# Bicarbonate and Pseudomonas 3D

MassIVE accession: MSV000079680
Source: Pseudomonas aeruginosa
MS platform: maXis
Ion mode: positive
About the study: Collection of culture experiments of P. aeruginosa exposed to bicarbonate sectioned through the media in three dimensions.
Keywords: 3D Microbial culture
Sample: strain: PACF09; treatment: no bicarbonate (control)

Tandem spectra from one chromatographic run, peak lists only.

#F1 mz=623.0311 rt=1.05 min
# m/z	intensità
111.123	14
227.923	11
287.973	11
307.775	11
309.200	11
311.189	12
333.955	11
356.165	11
408.869	11
415.974	11
455.978	14
475.992	14
477.989	18
540.005	54
541.008	14
558.020	18
620.993	11
623.033	100

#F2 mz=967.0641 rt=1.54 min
# m/z	intensità
135.009	11
178.044	11
279.236	7
341.200	10
368.156	10
429.098	9
538.938	13
604.955	10
616.025	9
652.069	15
763.599	8
795.857	8
815.542	10
844.743	8
854.971	8
922.014	100
923.011	28
962.851	10

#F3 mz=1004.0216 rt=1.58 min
# m/z	intensità
144.062	15
309.217	11
335.172	9
622.123	10
632.818	12
679.652	8
703.140	8
711.005	9
763.901	15
827.689	8
858.718	8
875.858	8
887.266	9
943.990	100
945.009	16
946.527	8
948.760	8
962.025	10

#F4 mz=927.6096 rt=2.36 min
# m/z	intensità
204.090	11
247.928	8
320.920	8
357.040	8
521.882	8
603.064	8
764.808	12
772.810	8
796.939	13
848.584	9
873.512	9
887.059	10
922.023	10
923.015	100
923.102	13
924.016	66
925.011	15
926.006	9

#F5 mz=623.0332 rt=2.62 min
# m/z	intensità
203.985	28
270.004	33
270.994	25
271.934	24
331.954	25
333.944	34
336.938	24
351.011	28
353.959	26
440.450	33
455.989	41
467.467	28
475.995	61
478.068	25
519.605	32
540.008	100
558.014	95
623.032	69

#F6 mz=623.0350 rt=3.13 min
# m/z	intensità
183.960	27
269.961	28
271.125	29
292.864	27
351.963	29
386.011	28
391.911	31
393.966	27
442.868	27
455.977	27
477.985	63
488.151	29
513.758	27
540.006	88
541.646	35
558.019	31
562.994	28
623.031	100

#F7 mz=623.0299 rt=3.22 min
# m/z	intensità
158.095	15
185.973	16
203.185	16
207.982	22
231.097	25
247.271	18
297.087	16
354.112	16
373.953	16
393.403	18
455.980	30
465.101	16
475.999	16
477.994	26
494.019	21
540.007	45
541.009	30
623.027	100

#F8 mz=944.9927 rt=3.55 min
# m/z	intensità
231.115	72
242.128	67
319.107	84
329.043	88
478.242	83
596.934	64
640.849	100
675.859	100
692.815	64
747.552	97
754.377	66
755.294	76
786.982	88
791.712	78
803.315	74
835.042	71
850.791	91
943.410	84

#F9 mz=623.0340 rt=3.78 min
# m/z	intensità
167.125	16
189.118	16
282.949	18
285.160	19
351.962	15
353.959	17
393.966	25
413.972	19
437.044	17
446.956	17
458.017	21
471.200	17
477.987	28
520.017	17
540.007	100
540.111	16
621.439	18
623.032	54

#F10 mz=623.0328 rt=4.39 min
# m/z	intensità
103.002	17
116.928	18
313.197	18
329.051	19
350.136	20
371.958	18
397.253	19
415.965	18
477.984	27
478.795	18
491.800	18
533.144	17
540.004	48
541.003	25
558.004	21
581.260	23
598.869	19
623.036	100

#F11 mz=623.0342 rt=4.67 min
# m/z	intensità
169.001	26
229.917	25
240.966	34
269.951	29
289.003	27
329.094	32
382.232	31
393.972	25
423.504	31
452.035	25
455.981	31
475.984	57
502.400	31
540.005	100
540.087	28
558.013	30
619.795	25
623.029	72

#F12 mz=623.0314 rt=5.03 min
# m/z	intensità
257.113	38
265.110	31
269.945	30
270.981	36
290.949	37
291.950	31
297.845	29
309.197	29
347.047	34
393.187	29
438.912	38
480.031	34
486.143	33
497.999	30
539.996	83
558.018	46
559.025	31
623.027	100

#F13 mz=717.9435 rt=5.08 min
# m/z	intensità
319.238	9
337.256	13
412.282	100
413.286	21
414.293	9
430.294	73
431.293	21
448.307	34
449.304	26
466.313	46
467.316	25
485.288	15
485.788	41
486.305	11
488.301	28
504.260	40
505.265	17
506.270	8

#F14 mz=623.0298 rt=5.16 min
# m/z	intensità
197.028	24
329.960	22
342.902	25
350.025	21
357.235	21
372.248	25
391.966	21
427.181	22
455.967	21
455.995	29
466.810	20
476.004	34
508.456	25
514.854	21
540.008	55
563.414	22
612.178	23
623.028	100

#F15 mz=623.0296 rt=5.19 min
# m/z	intensità
124.078	21
165.020	20
167.023	22
186.964	22
204.912	21
287.016	24
336.291	22
353.953	25
354.941	20
382.975	28
455.980	22
461.077	23
476.987	27
477.997	65
506.749	20
540.010	63
558.031	33
623.038	100

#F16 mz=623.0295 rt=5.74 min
# m/z	intensità
262.946	26
290.925	27
307.114	25
341.237	26
353.118	26
377.050	23
382.275	30
391.985	32
413.982	29
414.960	25
415.973	23
431.283	24
431.704	23
477.983	62
540.002	33
540.989	26
558.019	36
623.030	100

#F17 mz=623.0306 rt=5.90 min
# m/z	intensità
167.020	50
245.926	48
267.186	52
289.943	49
308.903	51
371.961	48
373.972	50
385.121	58
393.975	63
413.968	59
423.099	50
438.108	48
474.014	53
477.989	68
492.916	61
539.995	93
558.021	59
623.036	100

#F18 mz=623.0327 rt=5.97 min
# m/z	intensità
299.160	37
331.951	45
346.208	38
349.207	40
351.003	37
352.972	53
365.123	44
380.028	43
381.001	46
381.152	38
393.956	39
417.159	38
463.188	41
477.990	48
540.007	100
541.014	79
558.026	52
623.031	51

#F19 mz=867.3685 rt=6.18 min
# m/z	intensità
453.166	100
454.173	32
455.164	17
456.171	5

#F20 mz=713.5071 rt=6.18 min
# m/z	intensità
82.102	9
87.044	9
251.165	10
259.787	9
282.281	19
282.324	11
299.305	100
300.305	18
301.309	14
340.074	9
387.128	9
431.064	9
434.480	10
437.194	57
438.195	19
439.228	12
454.154	13
642.012	10

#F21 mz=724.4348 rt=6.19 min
# m/z	intensità
104.861	12
123.116	11
309.137	11
352.879	11
359.056	12
382.255	14
393.187	12
415.390	12
425.224	10
431.287	12
437.044	12
437.192	100
438.199	36
438.279	10
440.206	10
453.161	26
552.133	10
667.154	10

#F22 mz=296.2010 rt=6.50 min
# m/z	intensità
57.046	7
91.056	6
92.066	7
105.072	6
105.930	7
107.064	6
121.063	6
134.101	6
159.067	22
168.082	13
172.073	22
173.093	7
174.141	7
183.063	7
184.076	100
185.080	45
228.139	7
296.199	8

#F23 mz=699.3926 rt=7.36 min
# m/z	intensità
86.097	5
169.054	6
182.085	7
184.074	17
211.165	5
279.180	5
300.093	5
303.162	6
315.107	25
371.165	6
407.273	21
408.273	7
503.245	19
526.232	6
553.348	10
553.446	5
554.336	6
699.391	100

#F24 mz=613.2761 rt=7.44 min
# m/z	intensità
149.028	18
193.122	13
227.143	12
279.160	12
293.174	12
301.140	73
319.160	12
333.185	17
333.239	25
334.241	20
335.125	100
335.218	16
336.126	20
336.220	28
339.159	16
342.851	13
412.656	12
611.362	17

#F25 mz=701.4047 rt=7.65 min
# m/z	intensità
86.098	7
150.064	6
163.062	7
184.074	80
185.075	9
239.157	9
254.027	9
302.152	6
315.103	20
316.101	9
363.218	8
409.292	25
410.290	9
531.278	8
555.353	16
556.355	10
563.499	8
701.406	100

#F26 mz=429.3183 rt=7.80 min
# m/z	intensità
94.066	15
124.082	11
132.046	12
143.088	11
156.139	13
179.176	10
181.009	11
205.125	14
208.978	12
269.012	11
308.149	13
316.198	14
324.325	81
325.328	32
327.243	12
332.174	15
411.293	13
429.318	100

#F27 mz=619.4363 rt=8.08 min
# m/z	intensità
124.082	17
147.088	14
165.091	14
223.179	15
247.198	19
277.108	16
321.244	24
335.143	15
337.106	16
339.286	20
349.237	44
350.266	14
392.304	19
447.259	14
455.988	14
475.980	17
540.000	17
619.436	100

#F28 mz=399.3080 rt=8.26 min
# m/z	intensità
97.106	16
107.085	16
120.046	11
121.032	11
135.123	14
136.083	18
163.141	12
176.985	14
181.164	11
185.080	15
187.150	11
242.119	12
267.960	13
277.188	12
298.278	12
309.323	11
326.248	12
399.310	100

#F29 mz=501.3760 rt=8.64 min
# m/z	intensità
83.085	15
107.085	12
124.934	10
132.065	13
139.030	9
143.079	12
185.051	11
215.018	10
226.090	10
227.203	9
265.175	11
275.159	12
341.215	13
345.159	9
353.309	9
445.361	9
487.090	9
501.379	100

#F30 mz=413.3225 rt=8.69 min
# m/z	intensità
119.983	9
139.070	11
148.086	8
215.958	8
219.086	11
221.047	8
229.083	9
240.026	8
241.915	9
242.952	8
258.111	9
260.163	9
260.227	8
262.177	8
273.977	8
278.264	10
283.197	10
413.321	100

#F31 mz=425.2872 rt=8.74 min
# m/z	intensità
79.056	15
107.085	10
109.104	10
171.000	9
171.137	10
185.105	10
193.996	10
199.014	8
205.123	8
221.118	9
267.267	9
281.100	15
323.318	11
324.325	41
326.304	18
327.313	10
335.163	9
425.287	100

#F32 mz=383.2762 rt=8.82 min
# m/z	intensità
84.042	43
99.078	43
113.061	45
119.083	42
124.087	64
151.091	39
151.160	40
156.099	39
159.067	60
172.075	40
246.153	41
296.999	43
320.066	39
324.326	100
366.321	47
380.291	40
381.333	68
383.277	77

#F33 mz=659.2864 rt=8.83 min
# m/z	intensità
144.077	14
153.084	14
220.084	14
257.253	13
296.122	17
321.216	16
329.195	13
333.236	16
364.288	21
376.251	14
412.834	13
494.355	13
520.503	26
521.504	14
582.242	18
600.480	14
639.321	19
659.286	100

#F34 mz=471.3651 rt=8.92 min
# m/z	intensità
83.048	12
109.110	13
116.053	12
168.996	11
185.037	12
211.202	10
240.270	14
253.986	12
265.217	12
268.298	12
304.264	11
316.966	13
324.126	12
345.322	13
354.307	10
389.738	10
423.357	10
471.367	100

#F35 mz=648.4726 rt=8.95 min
# m/z	intensità
89.059	41
98.082	36
134.092	37
247.168	35
265.269	38
269.044	48
309.209	38
315.195	35
321.209	36
321.239	46
331.258	36
355.183	36
361.338	35
363.219	35
368.136	36
376.282	60
545.377	35
648.472	100

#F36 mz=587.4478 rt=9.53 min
# m/z	intensità
97.102	13
121.100	10
139.913	14
145.106	10
161.121	10
163.021	10
193.133	13
208.043	10
255.176	10
298.312	12
309.216	11
331.218	12
349.211	10
369.267	10
373.262	11
469.132	12
533.343	11
587.448	100

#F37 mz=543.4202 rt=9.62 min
# m/z	intensità
125.096	18
159.099	14
197.073	17
200.205	15
203.135	14
205.165	15
207.172	15
230.213	14
232.056	15
237.119	14
240.886	15
271.248	15
320.202	15
435.367	15
442.008	17
497.335	15
540.560	14
543.422	100

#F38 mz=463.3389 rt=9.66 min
# m/z	intensità
95.085	49
101.070	93
113.100	61
125.060	58
139.115	63
145.100	51
193.119	49
217.195	48
241.174	51
242.287	100
266.138	51
271.155	54
284.946	47
295.145	53
303.270	48
339.181	46
347.297	48
415.325	46

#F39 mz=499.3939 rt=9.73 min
# m/z	intensità
109.100	12
139.105	11
191.149	12
205.159	12
217.998	10
224.089	13
226.189	10
242.174	12
243.168	12
308.051	11
373.342	13
450.426	11
453.202	10
456.347	13
484.308	11
496.540	12
497.366	15
499.396	100

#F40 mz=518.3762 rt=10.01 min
# m/z	intensità
101.059	13
112.093	13
124.091	15
213.073	13
305.132	32
305.167	17
361.192	100
361.391	13
362.198	40
394.165	12
417.254	53
418.257	24
454.358	13
473.322	49
474.336	15
504.510	12
515.408	15
516.473	12

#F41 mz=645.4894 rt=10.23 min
# m/z	intensità
118.113	8
187.082	7
252.268	9
264.268	100
265.270	23
282.276	23
283.293	7
292.086	9
328.201	7
329.192	7
349.343	8
376.236	7
389.344	12
403.174	7
582.800	7
601.543	8
643.555	8
645.487	20

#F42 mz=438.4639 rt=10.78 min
# m/z	intensità
89.061	14
97.108	16
101.075	14
161.133	13
175.015	21
179.086	13
186.188	16
187.188	13
191.193	14
194.095	15
199.176	14
215.111	13
231.950	14
280.853	13
325.140	14
361.377	16
436.442	13
438.461	100

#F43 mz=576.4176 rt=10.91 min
# m/z	intensità
86.068	16
153.168	16
179.118	16
184.079	17
279.157	15
296.143	16
307.108	31
363.171	100
364.174	18
365.188	17
419.234	56
459.943	16
475.296	48
506.330	15
530.422	21
573.438	15
573.652	15
576.423	27

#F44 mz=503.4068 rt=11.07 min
# m/z	intensità
85.027	44
107.069	38
124.085	38
130.160	41
177.049	44
234.196	41
238.922	44
256.266	43
256.893	42
276.116	48
300.137	42
413.311	45
456.360	41
501.366	56
501.425	100
501.436	73
501.455	69
503.411	52

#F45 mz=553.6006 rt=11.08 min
# m/z	intensità
128.970	14
137.022	12
231.100	12
256.266	19
260.169	14
270.239	15
271.165	14
282.147	14
282.275	13
286.296	13
299.113	13
382.069	12
423.365	12
505.511	14
508.545	100
509.548	56
510.553	32
550.629	21

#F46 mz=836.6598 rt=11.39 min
# m/z	intensità
109.100	13
115.074	9
174.078	9
183.174	9
184.074	25
228.209	10
228.882	11
284.959	11
470.412	9
475.275	9
581.232	10
656.610	10
709.359	9
723.500	10
805.538	11
833.517	13
834.498	12
836.655	100

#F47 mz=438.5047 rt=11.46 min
# m/z	intensità
101.069	16
116.978	19
149.014	16
163.143	14
166.084	17
167.151	18
191.105	19
211.084	22
221.159	15
228.130	16
236.040	15
261.161	17
273.152	17
318.298	14
325.097	17
372.165	22
372.287	15
438.502	100

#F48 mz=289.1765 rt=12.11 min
# m/z	intensità
104.064	17
124.086	15
125.069	11
145.073	12
146.061	11
147.066	21
159.109	10
166.104	10
175.064	100
176.065	36
186.054	11
188.068	20
189.078	11
190.095	11
212.064	12
243.153	12
244.137	12
287.230	19

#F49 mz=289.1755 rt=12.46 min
# m/z	intensità
84.040	24
119.085	23
124.086	43
124.104	25
133.049	25
137.092	25
140.049	24
147.064	43
161.045	32
161.098	24
162.053	35
165.140	24
175.064	100
176.066	41
177.066	30
188.070	34
189.073	32
207.129	23

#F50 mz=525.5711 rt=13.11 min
# m/z	intensità
95.089	9
99.080	8
101.072	11
148.981	7
203.143	8
254.253	8
309.193	8
312.322	8
315.195	8
392.234	9
461.872	8
480.454	13
480.513	100
481.516	62
482.524	12
484.352	8
522.608	10
523.594	9

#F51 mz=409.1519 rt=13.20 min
# m/z	intensità
121.968	12
124.088	19
184.075	10
186.997	9
198.098	13
204.018	11
227.035	26
228.020	13
229.020	23
230.016	11
245.044	16
247.046	11
264.275	10
268.062	100
269.063	31
270.058	53
309.090	15
311.084	12

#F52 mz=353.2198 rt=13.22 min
# m/z	intensità
123.964	23
131.061	26
148.086	46
172.088	34
185.075	26
186.991	25
189.115	24
212.005	28
213.111	39
229.028	29
230.015	27
230.140	100
231.012	31
231.142	24
238.029	22
254.140	65
255.135	21
270.061	56

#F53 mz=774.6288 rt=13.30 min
# m/z	intensità
85.099	8
176.151	10
184.073	100
185.081	12
237.214	8
258.901	8
294.978	8
297.005	8
298.868	8
385.289	9
492.819	8
560.516	8
578.518	9
589.518	7
631.542	8
632.582	9
757.974	9
772.526	9

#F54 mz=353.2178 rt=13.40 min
# m/z	intensità
75.997	11
119.050	15
123.006	11
124.086	28
148.086	100
149.086	11
159.970	11
202.897	12
209.953	13
222.091	15
230.141	71
231.144	19
231.184	11
283.742	14
286.858	12
294.960	12
316.951	12
335.165	11

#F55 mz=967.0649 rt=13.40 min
# m/z	intensità
236.907	8
294.807	9
325.946	8
364.921	11
365.909	8
380.884	8
473.088	8
492.364	8
596.725	9
698.766	8
788.595	8
810.707	10
834.009	9
906.039	8
922.010	100
923.008	24
923.988	12
924.031	9

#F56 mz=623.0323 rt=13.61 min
# m/z	intensità
136.062	20
159.980	24
209.081	20
210.919	19
362.847	19
393.976	20
441.949	21
472.215	20
473.321	20
477.990	31
496.005	20
499.740	20
519.433	20
532.277	22
539.446	20
540.008	60
558.011	19
623.029	100

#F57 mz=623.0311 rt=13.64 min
# m/z	intensità
112.087	19
119.989	18
236.076	19
304.846	19
394.966	17
408.869	24
430.849	16
433.225	16
456.984	16
483.958	18
519.433	16
540.005	46
540.989	22
551.456	19
566.674	22
600.655	16
615.147	16
623.030	100

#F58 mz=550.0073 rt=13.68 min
# m/z	intensità
90.996	11
113.965	36
115.959	100
116.959	16
119.954	15
133.970	18
154.998	11
166.938	12
272.019	11
318.954	10
322.853	9
325.799	11
336.859	12
387.856	10
403.794	10
413.270	10
465.749	10
498.478	10

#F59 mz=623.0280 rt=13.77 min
# m/z	intensità
225.048	19
291.946	19
315.163	21
337.257	18
339.249	21
414.835	20
416.984	18
429.905	21
440.307	25
455.981	24
474.727	19
477.985	38
502.174	20
505.827	19
540.007	79
540.688	23
558.016	32
623.037	100

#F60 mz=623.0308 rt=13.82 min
# m/z	intensità
188.004	20
208.975	20
246.918	21
331.952	24
376.864	20
401.304	19
413.971	27
418.865	26
420.845	20
455.987	26
477.978	30
478.002	26
500.437	22
540.002	57
541.005	23
558.017	38
578.880	19
623.030	100
